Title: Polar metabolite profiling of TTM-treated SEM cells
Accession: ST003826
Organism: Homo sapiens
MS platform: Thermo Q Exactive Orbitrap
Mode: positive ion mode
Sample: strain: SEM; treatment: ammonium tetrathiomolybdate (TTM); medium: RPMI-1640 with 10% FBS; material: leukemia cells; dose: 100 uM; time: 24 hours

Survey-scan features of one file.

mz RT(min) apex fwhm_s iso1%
303.033 11.53 1.9e5 13 -
452.105 11.53 1.8e5 100 -
174.998 11.53 1.7e5 25 -
211.020 11.53 1.4e5 29 -
403.099 11.53 9.1e4 21 -
310.078 11.55 8.9e5 18 13
313.067 11.55 4.9e5 12 -
271.057 11.55 3.7e5 40 -
382.099 11.55 3.5e5 83 -
274.068 11.55 1.9e5 15 -
380.083 11.55 1.8e5 91 -
187.036 11.55 1.4e5 13 -
348.057 11.55 1.1e5 16 -
364.100 11.55 1.1e5 12 -
360.056 11.55 9.6e4 73 -
188.092 11.55 9.2e4 32 -
252.145 11.55 8.0e4 19 -
524.127 11.55 7.7e4 8 -
340.089 11.57 3.2e5 27 -
709.937 11.57 1.5e5 26 -
302.051 11.57 1.4e5 60 -
405.067 11.57 1.0e5 15 -
297.072 11.57 7.6e4 6 -
243.134 11.59 1.9e5 54 -
200.041 11.59 1.8e5 16 -
182.078 11.59 1.1e5 19 -
211.108 11.61 6.6e5 55 -
236.052 11.61 2.6e5 19 -
197.023 11.61 2.3e5 15 -
165.051 11.61 2.2e5 15 -
156.991 11.61 1.7e5 13 -
228.976 11.61 1.6e5 13 -
114.115 11.61 9.6e4 67 -
168.030 11.61 9.4e4 9 -
237.080 11.61 8.5e4 13 -
206.103 11.61 8.5e4 15 -
194.030 11.61 8.5e4 8 -
470.116 11.61 8.3e4 75 -
256.082 11.61 7.8e4 11 -
443.053 11.63 3.7e5 12 29
